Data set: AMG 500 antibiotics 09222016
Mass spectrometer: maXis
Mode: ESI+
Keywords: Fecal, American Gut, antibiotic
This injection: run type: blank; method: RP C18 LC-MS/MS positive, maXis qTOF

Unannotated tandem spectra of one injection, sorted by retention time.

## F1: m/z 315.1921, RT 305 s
315.1931:999
313.2606:42
313.2005:44
313.1311:17
295.8926:24
237.2267:31
181.0684:53
142.9364:33
132.1028:46
121.0285:42
97.1035:46
90.9464:39
87.0993:44

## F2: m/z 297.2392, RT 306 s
297.2360:999
295.2787:211
295.1387:186
260.0707:211
201.0609:211
195.0920:179
186.2208:160
175.1074:141
158.1890:551
156.1774:179
145.0688:186
143.0895:179
135.1199:179
127.1110:307

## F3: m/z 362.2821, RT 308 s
362.2780:450
357.2060:102
345.2682:102
344.2688:337
327.3087:95
309.2907:483
308.2941:999
255.2220:102
227.2022:102
151.0723:135
114.0915:135
100.0756:150
97.1086:201
88.0766:143

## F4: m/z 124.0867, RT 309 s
124.0876:999
107.9155:103

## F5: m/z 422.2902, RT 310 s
422.2898:999
313.1103:70
284.8188:58
251.1493:173
250.1432:417
218.9166:58
208.1394:56
204.1444:89
180.0630:58
162.0882:55
136.0758:62
121.0994:62
106.0720:51
81.0684:53

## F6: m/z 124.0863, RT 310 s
124.0859:999
107.0609:124

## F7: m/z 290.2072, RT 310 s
290.2058:999
272.8507:147
248.1557:195
228.1962:151
227.1987:117
215.1738:121
192.9076:95
181.1956:117
121.0975:121
114.0628:125
107.0674:134
86.1057:225
85.1011:138
83.0837:134

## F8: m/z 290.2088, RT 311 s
290.2073:999
287.1741:26
232.1070:73
231.0980:33
227.2016:157
218.8492:41
178.0793:51
171.1932:25
166.0924:41
158.0902:43
153.0686:46
150.1037:56
107.0714:36
85.1020:43

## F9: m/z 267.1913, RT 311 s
228.9283:351
221.9052:578
220.9018:631
202.8900:508
159.9863:526
156.0974:228
138.0938:999
136.0375:561
98.9749:526

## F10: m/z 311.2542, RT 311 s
311.2561:999
275.1721:68
148.0794:61
143.0043:156
136.0869:156
97.0251:75
95.0820:150

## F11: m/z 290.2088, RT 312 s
290.2076:999
279.1656:53
259.1826:92
254.1946:70
227.2015:126
178.0825:68
166.0954:63
165.1149:68
149.1036:97
129.0106:102
113.1311:80
80.9454:39

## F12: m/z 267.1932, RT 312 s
267.1940:999
250.2168:151
243.9231:228
238.9084:284
220.9023:159
156.1020:314
136.0400:263

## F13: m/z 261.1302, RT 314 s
261.1295:999
259.1154:86
255.8984:47
251.9121:40
239.9778:39
219.1596:73
198.1770:42
154.9558:44

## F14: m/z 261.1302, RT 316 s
261.1298:999
259.1366:36
259.0324:36
238.1182:45
228.8848:67
220.9004:55
217.1056:110
207.0424:53
203.1191:65
199.1680:74
181.0716:65
120.0793:76
81.0681:50

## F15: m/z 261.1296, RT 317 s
259.1130:999
254.9432:888
218.1300:527

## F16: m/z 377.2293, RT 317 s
377.2294:999
375.3088:94
375.2265:66
375.1467:51
318.1476:64
295.1913:51
264.1732:83
247.8497:56
245.0865:47
204.9924:81
189.0903:62
171.1201:102
143.0837:58
113.1330:45

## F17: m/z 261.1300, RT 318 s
261.1281:999
259.1081:126
251.9122:146
243.1193:75
238.8880:78
233.1153:62
122.0972:94

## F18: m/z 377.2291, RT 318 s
377.2288:999
375.2455:69
357.2373:72
314.9613:63
301.2094:107
298.8788:91
262.8664:104
228.2044:104
227.1089:69
201.1358:151
153.0023:69
143.0835:97
92.0627:148
81.0678:75

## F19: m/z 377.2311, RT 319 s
377.2280:999
323.3064:49
308.1507:46
301.2126:44
270.2527:61
266.1902:59
227.1981:73
217.1229:36
189.0879:34
143.0853:107
137.1328:61

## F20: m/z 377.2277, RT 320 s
377.2288:999
329.0124:79
315.8016:100
301.2035:87
250.0770:113
228.2005:92
227.1973:73
213.0962:97
205.1402:76
190.0925:89
189.0870:87
143.0845:338
132.0751:89
127.0384:84

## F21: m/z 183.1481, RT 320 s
183.1476:438
156.1367:999
155.1105:109
141.9609:32
114.9552:94
100.0691:88

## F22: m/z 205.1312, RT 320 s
205.1297:999
197.1360:109
178.1194:113
168.9875:179
165.1127:117

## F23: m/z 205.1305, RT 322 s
205.1310:999
196.1350:123
178.1145:404
175.1050:90
148.0865:97

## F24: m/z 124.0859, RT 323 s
124.0843:999
83.0607:239

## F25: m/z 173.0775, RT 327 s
173.0774:999
150.0103:111
122.0193:130
109.1008:86
85.0672:124

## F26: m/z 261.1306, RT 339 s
259.2773:426
259.1160:999
222.0768:906
172.1293:173

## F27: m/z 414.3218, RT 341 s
386.3232:259
362.1890:83
302.1938:114
287.1859:100
285.1830:87
284.1851:334
274.2168:126
214.1755:141
190.0719:423
172.0596:999
123.0786:85
102.0552:286
100.0420:172
84.0459:139

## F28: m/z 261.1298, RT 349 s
261.1316:999
252.9468:87
246.9117:58
242.8562:79
218.8780:60
95.0850:92

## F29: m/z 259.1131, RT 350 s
259.1127:999
252.9433:113
208.7540:127
149.1350:124
139.1121:81

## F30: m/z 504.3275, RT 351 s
504.3289:999
502.3169:196
444.3387:54
444.3034:87
443.3121:50
442.2820:69
312.1786:65
249.1158:48
236.1375:46
234.1106:41
216.1003:45
169.1922:68
161.0898:45
137.0609:37

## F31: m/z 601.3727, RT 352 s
527.3036:241
471.2375:150
433.1891:494
415.1670:129
324.1870:163
323.1840:739
268.1241:141
267.1223:613
219.1729:135
163.1103:999
161.0787:98
149.0588:194
147.0791:228
107.0485:151

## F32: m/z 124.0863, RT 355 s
124.0849:999
123.0922:310

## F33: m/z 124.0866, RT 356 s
124.0862:999
83.0613:75

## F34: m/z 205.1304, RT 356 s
205.1323:999
196.1327:60
178.1230:276
163.0288:100
148.0871:68

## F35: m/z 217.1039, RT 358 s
217.1039:999
210.9189:23
199.0799:22
90.9740:17

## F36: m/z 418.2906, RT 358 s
418.2951:999
416.2787:152
311.2923:39
306.1642:27
304.1563:27
302.8297:30
269.1786:35
227.1788:33
188.0813:26
149.0959:36
137.0983:30
137.0616:36
120.0872:38
96.0467:35

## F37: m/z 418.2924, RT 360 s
418.2917:999
416.3872:52
416.2734:140
408.8813:44
406.0942:56
390.7984:50
172.0928:40
170.0725:32
168.9300:79
81.0689:44

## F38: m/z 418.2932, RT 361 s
418.2931:999
416.2813:121
416.2322:27
402.3500:51
398.0987:55
378.1863:45
370.8304:32
362.2296:62
311.2899:51
304.1487:166
227.2056:33
201.1668:53
172.9958:49
105.0580:26

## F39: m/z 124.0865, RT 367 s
124.0860:999
82.0638:28

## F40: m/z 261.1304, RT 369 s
261.1292:999
259.2766:107
259.1136:75
243.2097:94
236.9301:84
203.1804:130
177.1611:182
152.1032:130
78.0322:110

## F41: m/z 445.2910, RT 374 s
445.2898:999
443.2894:55
443.2597:71
303.2047:37
284.8087:53
264.9087:63
250.1110:69
227.2010:47
211.0888:85
184.8885:63
170.0201:83
162.9035:108
140.9438:57
90.9787:97

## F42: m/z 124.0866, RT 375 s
124.0856:999
123.0880:209

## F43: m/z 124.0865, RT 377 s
124.0864:999
83.0605:156

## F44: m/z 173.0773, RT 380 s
173.0799:999
164.8760:95
146.0982:91
130.0610:171
110.9775:113

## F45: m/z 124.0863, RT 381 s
124.0870:999
107.0538:35

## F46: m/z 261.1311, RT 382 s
261.1303:999
259.0976:46
210.8820:44
198.1539:56
107.0836:57

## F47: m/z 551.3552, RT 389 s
551.3536:999
549.3398:356
491.3392:31
437.3410:16
379.2154:18
311.2809:24
266.1368:14
185.0798:127
183.0636:17
168.0726:21
167.0687:85
139.0729:75
121.0637:17
93.0701:17

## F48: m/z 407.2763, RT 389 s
407.2798:999
387.3037:12
360.3256:19
296.1578:36
295.1500:157
137.0580:41
85.0280:15
80.9476:20

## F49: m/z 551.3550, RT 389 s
551.3541:999
549.3387:417
491.3357:25
437.2083:15
379.2007:19
311.2951:18
185.0792:68
183.0659:31
167.0706:17
139.0744:33
137.0576:10
121.0657:15
95.0867:9

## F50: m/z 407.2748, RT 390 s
407.2767:999
405.2946:37
405.2393:67
360.3133:42
349.2342:54
320.9826:62
297.1537:43
295.1440:146
255.2371:45
249.2051:68
216.0209:46
205.0623:40
201.8631:42
130.0698:51

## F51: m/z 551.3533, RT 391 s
551.3564:916
549.3390:999
549.2490:35
379.2051:43
325.0854:38
266.1295:44
265.0588:38
246.1054:35
185.0794:43
183.0627:99
167.0700:86
165.0562:63
139.0759:108
115.0769:37

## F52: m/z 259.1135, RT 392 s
259.1156:999
257.2602:75
252.9461:145
251.9536:75
236.2429:109
190.9672:67
190.1192:120
108.0680:134

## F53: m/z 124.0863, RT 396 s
124.0867:999
83.0598:49
79.0510:60

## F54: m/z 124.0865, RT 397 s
124.0870:999
107.0606:52

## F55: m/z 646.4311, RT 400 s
646.4285:999
644.4113:54
587.4115:37
586.3953:25
474.2758:20
414.2522:42
361.2166:37
280.1526:87
262.1497:36
244.1323:25
234.1500:44
216.1383:34
216.0965:27
189.1219:20

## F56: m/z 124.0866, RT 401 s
124.0863:999
124.0626:43
124.0408:29
123.0952:153

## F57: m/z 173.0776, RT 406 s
173.0782:999
131.1198:89
130.0558:145
129.0605:272

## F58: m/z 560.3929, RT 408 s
560.3922:999
558.3764:245
501.3697:22
500.3701:22
449.2645:23
448.2638:42
389.2466:22
388.2485:40
317.1955:21
242.8511:22
236.1304:30
179.0717:23
163.1080:31
145.1001:28

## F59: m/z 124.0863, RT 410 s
124.0866:999
83.0591:157

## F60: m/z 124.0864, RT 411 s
124.0865:999
78.0341:48

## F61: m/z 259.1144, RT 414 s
259.1150:999
252.9507:120
240.2647:79
236.9383:94
234.9379:105
230.2472:146
219.1022:88
212.2017:126
82.0954:129

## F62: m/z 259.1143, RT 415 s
259.1177:999
236.8897:244
136.0498:124
114.1799:50

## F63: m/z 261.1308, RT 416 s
261.1331:999
259.1217:103
243.9243:152
147.0142:83
116.0665:74

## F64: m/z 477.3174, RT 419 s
477.3191:999
475.3578:200
474.3575:246
417.3116:23
417.2866:24
366.1947:57
365.1915:35
362.2200:45
306.1736:20
305.1721:18
234.1139:34
171.0636:56
153.0529:34
125.0578:70

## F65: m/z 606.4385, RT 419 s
606.4335:999
494.3110:76
434.2939:97
322.1642:109
276.1557:359
258.1466:154
235.1328:99
217.1217:191
190.1213:109
189.1278:84
172.1134:89
171.1152:73
162.1002:68
149.0947:100

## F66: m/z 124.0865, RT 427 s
124.0859:999
83.0582:24

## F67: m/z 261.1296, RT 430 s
261.1313:999
259.0715:87
254.9391:49
235.8994:106
219.1176:79
199.1762:71
124.0883:33

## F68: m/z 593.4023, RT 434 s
593.4020:999
591.3856:290
481.2780:38
479.2626:20
407.1975:15
391.2849:20
307.2633:21
213.0761:20
193.0407:21
185.0883:17
167.0692:12
146.0952:15
123.0776:20
93.0702:14

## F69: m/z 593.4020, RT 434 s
593.4016:999
591.3889:292
591.3074:12
533.3912:9
482.2786:10
481.2868:16
479.2701:8
382.7418:7
294.1340:38
231.1324:7
213.0729:20
151.0447:9
145.8978:7
139.0756:22

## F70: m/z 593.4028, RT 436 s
593.4024:999
591.3857:655
590.4011:34
531.3666:43
481.2846:65
479.2598:60
309.3270:68
309.1199:39
193.0429:79
183.0640:38
175.0434:38
142.1200:33
123.0446:39
121.0635:44

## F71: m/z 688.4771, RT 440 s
688.4785:999
686.4698:169
629.4577:140
628.4506:108
576.3549:100
572.3887:46
516.3256:64
404.2054:73
308.1511:47
244.1283:58
228.0858:45
189.1290:42
159.1050:39
117.0903:68

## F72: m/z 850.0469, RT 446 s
850.0533:171
809.0055:162
807.9977:999
675.9861:150
655.9802:55
543.9608:59
283.2695:49
248.9189:52
247.9288:64
245.9437:128
245.1333:52
243.9496:53
175.9931:83
171.1258:59

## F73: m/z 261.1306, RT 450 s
261.1271:999
259.1191:204
217.1178:95

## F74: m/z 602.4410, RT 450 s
602.4411:999
600.4243:199
491.3186:33
490.3045:49
489.3074:20
379.1928:17
378.1807:37
376.1667:31
332.1773:22
313.1489:15
285.8044:15
267.0804:15
189.0610:15
101.0571:14

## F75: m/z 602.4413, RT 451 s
602.4398:999
600.5628:12
600.4209:216
586.4265:12
546.3832:17
544.3548:10
491.3248:11
490.3133:78
488.2946:27
434.2591:13
432.2349:10
378.1892:30
194.1133:10
153.0930:10

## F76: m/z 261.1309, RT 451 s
261.1291:999
259.1213:73
204.1163:116
190.0948:63

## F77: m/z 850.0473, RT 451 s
850.0557:160
847.5838:51
846.5615:100
808.9989:189
807.9995:999
675.9739:76
638.9454:54
593.4286:57
561.9633:65
359.9553:69
248.9137:73
246.9324:67
243.9468:69
149.9485:58

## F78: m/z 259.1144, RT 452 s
259.1163:999
240.1931:77
188.7953:29
173.0534:65

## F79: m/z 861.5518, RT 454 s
731.4153:144
693.3616:159
637.3009:394
581.2380:295
528.3041:245
527.2995:794
472.2407:193
471.2371:715
416.1770:144
415.1746:519
219.1740:243
164.1151:178
163.1115:999
149.0592:231

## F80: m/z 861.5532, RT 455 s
731.4182:158
693.3690:172
637.3014:371
581.2396:302
528.3040:223
527.3012:716
472.2419:168
471.2379:607
415.1751:556
267.1211:123
219.1732:246
164.1136:166
163.1115:999
149.0589:316

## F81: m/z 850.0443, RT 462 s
850.0468:112
847.5592:53
809.0144:133
808.0015:999
675.9818:65
583.9751:43
563.9648:25
451.9515:30
431.9477:36
319.9431:38
246.9240:44
245.9406:59
233.1774:24
185.9460:47

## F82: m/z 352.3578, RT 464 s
352.3611:999
335.3295:246
318.3242:216
317.3159:251
265.2539:145
242.1488:136
237.2213:255
227.1994:167
163.1526:348
149.0762:176
137.1347:185
122.1017:163
97.0988:189
83.0836:154

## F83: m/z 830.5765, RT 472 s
830.5773:999
828.5629:124
771.5557:63
770.5566:141
710.5309:88
658.4362:68
656.4219:58
598.4057:75
334.1657:91
306.1682:140
288.1586:159
270.1501:49
260.1638:100
242.1537:91

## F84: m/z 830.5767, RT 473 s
830.5779:999
828.5627:142
771.5559:62
770.5619:121
710.5303:67
658.4246:113
598.4110:53
546.3007:50
352.1807:53
334.1621:94
306.1702:60
288.1587:80
270.1473:63
242.1510:57

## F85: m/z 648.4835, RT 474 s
648.4839:999
518.3574:94
406.2216:202
378.2228:327
348.1767:71
332.2178:76
322.1629:98
319.1991:70
304.1537:69
287.1491:103
286.1441:172
199.1193:88
190.1228:290
189.1257:146

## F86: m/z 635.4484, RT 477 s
635.4484:999
633.4351:520
578.3798:18
523.3243:67
522.3107:30
438.8719:11
432.9061:14
411.2017:14
409.1911:23
372.6934:16
367.6761:13
322.2458:11
124.0818:11
106.0770:12

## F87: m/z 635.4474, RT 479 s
635.4495:999
633.7490:29
633.4307:759
632.4126:30
525.3273:33
523.3240:104
522.3065:20
521.3097:99
471.2874:28
466.2397:22
392.2386:21
336.3285:26
178.0600:24
123.0470:23

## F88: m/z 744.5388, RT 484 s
744.5399:999
742.5278:98
685.5191:47
684.5125:113
632.4109:58
573.3918:56
572.3931:190
461.2726:37
460.2661:90
308.1500:55
305.1730:76
251.0884:50
244.1324:64
234.1489:33

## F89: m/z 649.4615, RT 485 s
649.4639:999
647.4467:274
538.3469:33
537.3393:47
475.2995:19
425.2117:33
407.2021:17
295.1324:20
294.1311:35
213.0753:32
175.0330:18
165.0512:21
147.0437:23
139.0748:36

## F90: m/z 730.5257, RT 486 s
730.5224:999
668.5323:63
667.5367:54
666.5208:91
477.3146:194
446.2467:47
391.2850:82
311.1139:69
295.1382:52
294.1368:56
293.1717:145
270.0950:52
252.0966:72
248.1230:53

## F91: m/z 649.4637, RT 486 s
649.4657:999
647.4483:505
537.3444:56
475.2993:22
425.2206:37
365.2017:24
363.1758:32
318.1853:25
294.1314:74
213.0757:23
211.0587:57
193.0486:32
167.0709:23
121.0657:27
